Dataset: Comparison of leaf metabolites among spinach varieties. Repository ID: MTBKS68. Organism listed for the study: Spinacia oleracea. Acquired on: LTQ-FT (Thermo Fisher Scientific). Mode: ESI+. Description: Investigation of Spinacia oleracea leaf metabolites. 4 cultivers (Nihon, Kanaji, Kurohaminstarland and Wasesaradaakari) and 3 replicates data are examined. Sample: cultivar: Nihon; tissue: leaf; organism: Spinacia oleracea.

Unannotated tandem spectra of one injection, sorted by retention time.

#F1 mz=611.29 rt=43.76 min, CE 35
strong (>30%): 397.31 398.24 399.23 449.19 450.23 579.30
medium (5-30%): 195.12 196.23 366.23 367.27 370.20 438.13 448.17 578.47

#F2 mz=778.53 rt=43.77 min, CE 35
strong (>30%): 267.01 277.38 500.32 518.20 561.88 570.56 727.30 760.77
medium (5-30%): 370.58 409.37 442.06 478.62 579.54 704.10

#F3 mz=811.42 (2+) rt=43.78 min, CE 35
strong (>30%): 680.19 736.68
medium (5-30%): 665.74 666.49 680.92 722.71 737.46 788.20 788.92 793.46 1066.41 1164.48 1165.56 1222.50

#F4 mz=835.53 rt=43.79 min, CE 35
strong (>30%): 696.37 794.13 794.79 802.73 803.63
medium (5-30%): 575.39 579.33 628.17 682.36 753.11 761.45 808.50 810.95 812.28

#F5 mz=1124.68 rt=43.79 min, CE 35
strong (>30%): 1066.56
medium (5-30%): 995.54 1106.60

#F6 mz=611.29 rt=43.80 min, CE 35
strong (>30%): 397.24 398.25 399.25 449.21 450.27 579.20
medium (5-30%): 195.21 237.29 366.20 367.21 369.18 370.31 438.24 448.16

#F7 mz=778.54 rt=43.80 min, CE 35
strong (>30%): 500.50 518.48 595.45 693.44 711.97 759.86 765.29
medium (5-30%): 342.30 402.14 429.24 502.64 719.42 738.91 760.46

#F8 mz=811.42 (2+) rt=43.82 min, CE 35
strong (>30%): 680.14 736.77
medium (5-30%): 666.18 666.85 680.89 722.78 723.50 728.24 737.45 788.45 793.65 1164.66 1165.54 1222.51

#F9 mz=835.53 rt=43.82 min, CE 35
strong (>30%): 696.18 752.70 794.01 802.81 803.46
medium (5-30%): 478.22 479.45 548.30 553.28 744.69 753.36 795.04 804.14 817.18

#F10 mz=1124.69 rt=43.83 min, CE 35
strong (>30%): 1066.68
medium (5-30%): 995.63 1066.00 1106.59
weak (<5%): 1038.63 1096.56

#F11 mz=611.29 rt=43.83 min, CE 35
strong (>30%): 397.25 398.25 399.31 449.25 450.18 579.26
medium (5-30%): 195.19 366.22 367.32 369.21 437.18 438.25 448.19 578.43

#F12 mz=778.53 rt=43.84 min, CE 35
strong (>30%): 500.44 518.41
medium (5-30%): 455.05 456.46 503.90 509.70 517.14 564.50 595.16 644.68 681.55 719.55 734.41 742.37

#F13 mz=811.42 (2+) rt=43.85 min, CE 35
strong (>30%): 680.25 736.74
medium (5-30%): 666.42 680.93 722.74 727.99 737.45 788.48 794.08 1066.51 1164.52 1165.48 1166.57 1222.54

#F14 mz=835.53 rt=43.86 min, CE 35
strong (>30%): 752.82 753.56 794.25 802.86
medium (5-30%): 479.50 548.69 682.71 696.29 740.22 780.16 794.95 803.75 818.11 826.29

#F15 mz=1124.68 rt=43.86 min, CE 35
strong (>30%): 1066.55
medium (5-30%): 995.59 1106.61
weak (<5%): 1038.56 1096.54

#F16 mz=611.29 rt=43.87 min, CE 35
strong (>30%): 397.21 398.25 399.26 449.26 450.21 579.35
medium (5-30%): 195.18 366.27 367.26 369.28 370.29 437.28 438.21 448.27

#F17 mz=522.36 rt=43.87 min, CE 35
strong (>30%): 184.15 504.31

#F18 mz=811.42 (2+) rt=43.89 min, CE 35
strong (>30%): 680.21 736.73
medium (5-30%): 666.26 680.87 723.01 728.07 737.48 788.28 789.06 793.61 1066.48 1165.51 1166.51 1222.56

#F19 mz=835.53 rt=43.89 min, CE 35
strong (>30%): 696.50 752.84 794.20 802.94
medium (5-30%): 505.01 553.23 554.23 682.38 753.79 795.41 812.29 817.25 817.99 826.14

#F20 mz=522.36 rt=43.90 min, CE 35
strong (>30%): 184.21 504.35

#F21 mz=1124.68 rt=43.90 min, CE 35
strong (>30%): 1066.59
medium (5-30%): 995.61 1065.83 1106.55
weak (<5%): 1038.61 1096.65

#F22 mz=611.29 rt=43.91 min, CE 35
strong (>30%): 397.24 398.27 399.24 449.21 450.16 579.34
medium (5-30%): 195.17 366.19 367.23 370.25 437.27 438.29 448.23 592.99

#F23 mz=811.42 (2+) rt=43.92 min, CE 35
strong (>30%): 680.23 736.93
medium (5-30%): 666.25 680.97 722.78 788.43 1066.49 1164.53 1165.53 1222.57
weak (<5%): 737.85 793.20 793.85 1166.46

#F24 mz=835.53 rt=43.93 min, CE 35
strong (>30%): 696.21 752.89 803.08
medium (5-30%): 397.29 522.78 548.22 553.80 682.33 739.04 744.62 753.67 789.57 817.02 818.06

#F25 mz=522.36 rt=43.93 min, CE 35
strong (>30%): 184.16 504.30
weak (<5%): 347.26

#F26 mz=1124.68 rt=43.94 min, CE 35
strong (>30%): 1066.60
medium (5-30%): 995.67 1065.86 1106.64
weak (<5%): 1038.72 1096.66

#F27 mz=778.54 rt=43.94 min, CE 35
strong (>30%): 482.46 500.47 518.50 697.28 719.39
medium (5-30%): 239.18 359.06 512.31 566.25 598.47 616.29 665.34 696.51 734.13

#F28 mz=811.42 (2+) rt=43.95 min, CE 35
strong (>30%): 680.21 736.91
medium (5-30%): 666.22 680.97 722.72 788.38 789.01 793.59 1164.57 1165.50 1166.58 1222.62
weak (<5%): 723.55 1066.56

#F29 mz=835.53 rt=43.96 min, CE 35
strong (>30%): 696.62 752.87 794.47 803.14
medium (5-30%): 373.40 548.16 655.56 682.41 799.07 808.53 817.67 821.81 825.50 826.34

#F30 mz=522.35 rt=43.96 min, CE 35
strong (>30%): 184.16 504.38

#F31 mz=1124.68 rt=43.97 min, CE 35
strong (>30%): 1066.55
medium (5-30%): 995.66 1106.63
weak (<5%): 1038.64 1096.64

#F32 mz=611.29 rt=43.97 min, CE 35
strong (>30%): 397.20 398.24 399.21 449.20 450.23 579.22
medium (5-30%): 195.07 196.22 366.26 367.19 369.17 370.28 438.26 448.30

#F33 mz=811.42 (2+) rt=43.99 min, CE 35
strong (>30%): 680.44 736.96
medium (5-30%): 666.20 679.82 722.74 728.10 736.31 788.47 794.05 1066.53 1164.49 1165.50 1222.63
weak (<5%): 666.93

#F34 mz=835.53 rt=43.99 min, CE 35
strong (>30%): 696.29 752.97 794.62 803.03
medium (5-30%): 548.42 655.55 681.61 682.55 696.97 736.77 754.05 810.96 817.22 825.57

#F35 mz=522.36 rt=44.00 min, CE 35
strong (>30%): 184.12 504.28

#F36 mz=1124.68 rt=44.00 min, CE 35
strong (>30%): 1066.61
medium (5-30%): 995.55 1065.80 1106.60
weak (<5%): 1038.57 1096.55

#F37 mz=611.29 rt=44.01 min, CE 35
strong (>30%): 397.20 398.25 399.29 449.27 450.18 579.33
medium (5-30%): 195.17 196.19 366.23 367.20 370.17 437.17 438.13 448.14

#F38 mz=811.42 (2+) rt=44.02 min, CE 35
strong (>30%): 680.24 736.76
medium (5-30%): 666.47 680.98 722.76 723.55 737.46 788.38 789.13 793.63 802.07 1066.54 1165.50 1222.53

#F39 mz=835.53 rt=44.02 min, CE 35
strong (>30%): 752.83 794.24 802.95 817.47
medium (5-30%): 547.98 549.04 554.31 682.80 683.41 691.65 696.14 804.13 811.52 818.21

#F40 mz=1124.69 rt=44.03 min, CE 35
strong (>30%): 1066.57
medium (5-30%): 995.44 1106.62
weak (<5%): 1038.78 1096.51

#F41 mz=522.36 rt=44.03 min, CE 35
strong (>30%): 184.22 504.34
weak (<5%): 346.21

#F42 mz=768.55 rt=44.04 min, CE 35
strong (>30%): 599.42

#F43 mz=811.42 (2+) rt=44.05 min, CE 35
strong (>30%): 680.46 736.76 737.47
medium (5-30%): 666.14 679.75 723.02 728.15 788.47 793.66 1066.50 1164.48 1165.52 1166.44 1222.55

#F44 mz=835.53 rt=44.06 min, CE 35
strong (>30%): 696.31 739.18 752.59 795.03 803.11 817.87
medium (5-30%): 553.48 556.56 672.99 745.51 753.24 793.99 802.44 817.09

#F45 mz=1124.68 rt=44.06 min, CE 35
strong (>30%): 1066.56
medium (5-30%): 995.51 1106.62
weak (<5%): 1038.63 1096.72

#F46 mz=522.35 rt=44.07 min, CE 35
strong (>30%): 184.17 504.37
weak (<5%): 346.14 347.02

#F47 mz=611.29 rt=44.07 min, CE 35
strong (>30%): 397.16 398.19 399.32 449.25 450.18 579.36
medium (5-30%): 195.12 366.15 367.15 369.15 370.12 437.11 438.22 448.27

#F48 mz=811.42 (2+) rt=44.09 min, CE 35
strong (>30%): 680.36 737.04
medium (5-30%): 666.22 723.05 728.04 736.42 737.92 788.52 793.44 1066.50 1164.65 1165.49 1166.65 1222.59

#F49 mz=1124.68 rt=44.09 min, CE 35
strong (>30%): 1066.60
medium (5-30%): 995.66 1065.83 1106.55
weak (<5%): 1038.58 1096.55

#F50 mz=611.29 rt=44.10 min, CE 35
strong (>30%): 397.24 398.24 399.27 449.25 450.21 579.35
medium (5-30%): 195.21 196.23 366.21 367.17 370.27 437.17 438.23 448.26

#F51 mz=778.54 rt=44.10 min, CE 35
strong (>30%): 363.87 372.87 470.24 553.60 610.96 638.20 661.66 667.81 674.95 747.24 755.33 760.52
medium (5-30%): 733.02 762.31

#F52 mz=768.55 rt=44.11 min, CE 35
strong (>30%): 599.41

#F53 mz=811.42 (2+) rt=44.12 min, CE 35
strong (>30%): 680.21 736.90
medium (5-30%): 666.40 680.93 722.75 728.06 788.34 793.60 1066.47 1164.62 1165.57 1166.66 1222.51
weak (<5%): 1065.43

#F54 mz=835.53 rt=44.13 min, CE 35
strong (>30%): 696.52 752.85 794.21 802.87 810.66 817.27 826.15
medium (5-30%): 558.71 682.86 687.57 738.56 753.63 795.45 803.74

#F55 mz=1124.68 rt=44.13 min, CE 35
strong (>30%): 1066.60
medium (5-30%): 995.53 1065.88 1106.57
weak (<5%): 1038.62 1096.66

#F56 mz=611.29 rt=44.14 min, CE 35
strong (>30%): 397.26 398.24 399.22 449.26 450.29 579.35
medium (5-30%): 195.16 196.17 366.19 367.27 370.24 437.10 438.23 448.25

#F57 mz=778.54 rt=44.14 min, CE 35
strong (>30%): 418.63 455.47 500.26 624.18 760.13
medium (5-30%): 495.40 509.01 510.54 595.60 599.50 674.47 728.95 732.06 761.24

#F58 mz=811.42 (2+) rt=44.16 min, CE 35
strong (>30%): 680.15 736.24 736.98
medium (5-30%): 666.14 680.94 722.64 788.17 789.00 793.54 1065.48 1164.49 1165.52 1166.54 1222.52

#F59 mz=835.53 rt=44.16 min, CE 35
strong (>30%): 753.24 802.84 816.86
medium (5-30%): 514.45 548.32 579.22 696.09 739.29 743.62 751.86 771.43 794.32 795.11 803.50

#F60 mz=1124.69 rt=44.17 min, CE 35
strong (>30%): 1066.60
medium (5-30%): 995.70 1038.47 1065.72 1106.60
weak (<5%): 1096.55 1105.80

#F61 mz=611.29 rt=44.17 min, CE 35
strong (>30%): 397.16 398.24 399.23 449.27 450.21 579.28
medium (5-30%): 195.06 196.20 367.21 369.22 437.12 438.16 448.30 578.49

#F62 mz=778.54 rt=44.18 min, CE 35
strong (>30%): 458.03 489.69 553.71 578.99 649.50 719.25 751.64 769.03
medium (5-30%): 375.29 455.57 502.33 583.34 593.05 722.41

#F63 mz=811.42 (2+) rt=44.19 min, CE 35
strong (>30%): 680.26 736.91
medium (5-30%): 666.17 680.99 722.82 723.50 728.12 737.96 788.47 793.97 1066.46 1164.45 1165.55 1222.49

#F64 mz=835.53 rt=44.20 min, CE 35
strong (>30%): 738.93 752.92 794.37 803.19
medium (5-30%): 548.14 554.40 579.40 680.20 682.23 683.48 696.13 739.66 788.22 804.04

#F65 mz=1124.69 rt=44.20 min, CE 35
strong (>30%): 1066.66
medium (5-30%): 995.57 1038.53 1065.92 1106.67
weak (<5%): 1096.60

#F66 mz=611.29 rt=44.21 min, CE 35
strong (>30%): 397.20 398.24 399.24 449.23 450.28 579.36
medium (5-30%): 195.10 236.14 367.21 369.27 436.18 437.18 438.17 448.21

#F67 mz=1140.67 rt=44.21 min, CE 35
strong (>30%): 1082.53 1122.56
weak (<5%): 1083.57

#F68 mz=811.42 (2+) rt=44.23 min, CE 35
strong (>30%): 680.20 736.73 737.47
medium (5-30%): 666.14 680.95 722.77 723.52 788.25 793.65 1066.46 1164.52 1165.49 1166.59 1222.49

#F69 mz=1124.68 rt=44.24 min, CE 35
strong (>30%): 1066.54
medium (5-30%): 995.66 1106.58
weak (<5%): 1038.58 1096.59

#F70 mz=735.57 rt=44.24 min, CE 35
strong (>30%): 319.13 412.96 505.52 506.42 507.17 508.47
medium (5-30%): 321.48 479.42 496.34 502.46 504.43 538.18 552.46 595.94

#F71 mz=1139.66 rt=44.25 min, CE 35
strong (>30%): 1081.56 1121.65
weak (<5%): 1010.53

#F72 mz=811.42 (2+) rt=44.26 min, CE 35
strong (>30%): 680.19 737.12
medium (5-30%): 666.19 680.95 722.74 736.31 788.36 793.73 1066.51 1164.62 1165.56 1166.64 1222.52
weak (<5%): 728.02

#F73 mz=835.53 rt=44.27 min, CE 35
strong (>30%): 696.14 752.77 802.79 817.21
medium (5-30%): 478.36 579.42 659.52 682.43 696.93 709.28 794.30 794.98 803.92 819.07

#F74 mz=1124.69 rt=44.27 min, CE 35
strong (>30%): 1066.61
medium (5-30%): 995.60 1065.97 1096.55 1106.59
weak (<5%): 1038.61

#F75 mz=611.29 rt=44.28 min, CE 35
strong (>30%): 397.23 398.25 399.33 449.21 450.27 579.36
medium (5-30%): 195.16 236.11 366.30 367.27 369.23 370.28 438.11 448.15

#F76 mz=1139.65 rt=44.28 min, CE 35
strong (>30%): 1081.55 1121.57
weak (<5%): 1010.46 1082.59 1111.75

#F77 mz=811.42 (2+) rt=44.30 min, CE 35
strong (>30%): 680.26 736.76 737.43
medium (5-30%): 666.20 680.91 723.01 728.13 788.29 789.08 793.60 1066.51 1164.49 1165.52 1222.51

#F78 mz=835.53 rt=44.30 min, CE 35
strong (>30%): 682.14 696.11 696.94 752.49 753.42 802.93 803.85 817.50
medium (5-30%): 478.92 530.24 566.43 652.57 739.27 794.45

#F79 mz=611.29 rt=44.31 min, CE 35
strong (>30%): 397.17 398.20 399.23 449.21 450.18 579.34
medium (5-30%): 195.14 367.23 369.30 370.17 437.12 438.20 448.17 578.58

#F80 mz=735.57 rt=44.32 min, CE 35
strong (>30%): 319.30 321.21 479.30 504.15 506.53
medium (5-30%): 320.22 323.51 336.76 505.33 507.41 594.17 599.02 624.25 625.25

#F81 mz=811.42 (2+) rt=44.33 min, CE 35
strong (>30%): 680.35 736.77 737.46
medium (5-30%): 666.51 722.81 723.62 727.89 788.53 793.97 1066.55 1164.54 1165.48 1166.46 1222.57

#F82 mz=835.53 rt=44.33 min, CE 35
strong (>30%): 696.16 752.94 803.00
medium (5-30%): 478.61 548.52 562.67 682.58 696.84 739.45 761.91 794.25 795.03 811.93 818.03

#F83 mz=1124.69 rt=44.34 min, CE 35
strong (>30%): 1066.68
medium (5-30%): 995.69 1066.04 1106.65
weak (<5%): 1038.60 1096.62

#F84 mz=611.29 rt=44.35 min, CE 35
strong (>30%): 397.18 398.22 399.22 449.25 450.29 579.35
medium (5-30%): 195.17 196.17 366.16 367.22 370.25 437.12 438.10 448.19

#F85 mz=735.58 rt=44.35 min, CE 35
strong (>30%): 318.83 322.25 413.10 504.35 505.31 506.24 507.28 699.80 707.24
medium (5-30%): 320.68 479.61 496.27 502.57 689.34

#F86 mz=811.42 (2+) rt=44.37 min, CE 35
strong (>30%): 680.49 736.46 737.13
medium (5-30%): 666.17 679.85 722.77 728.04 788.47 793.99 1066.46 1164.46 1165.52 1166.59 1222.59

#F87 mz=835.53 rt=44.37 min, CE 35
strong (>30%): 549.11 696.07 752.77 794.22 802.97 817.69
medium (5-30%): 542.60 549.91 553.47 579.29 681.99 730.41 753.50 803.68

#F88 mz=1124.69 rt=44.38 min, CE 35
strong (>30%): 1066.61
medium (5-30%): 995.70 1065.75 1106.54
weak (<5%): 1038.55 1096.68

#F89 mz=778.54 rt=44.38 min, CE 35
strong (>30%): 463.41 500.19 518.19 691.16 719.38 737.26 769.73
medium (5-30%): 299.04 428.27 494.98 522.51 572.20 747.30 760.63

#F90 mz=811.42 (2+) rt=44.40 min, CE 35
strong (>30%): 680.17 736.77
medium (5-30%): 666.24 680.96 722.79 723.42 737.42 788.48 793.68 1066.47 1164.55 1165.52 1166.54 1222.50

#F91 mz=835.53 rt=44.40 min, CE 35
strong (>30%): 753.01 794.22 803.02
medium (5-30%): 478.24 548.90 549.77 682.48 696.07 723.61 738.57 795.32 800.48 804.05 818.00
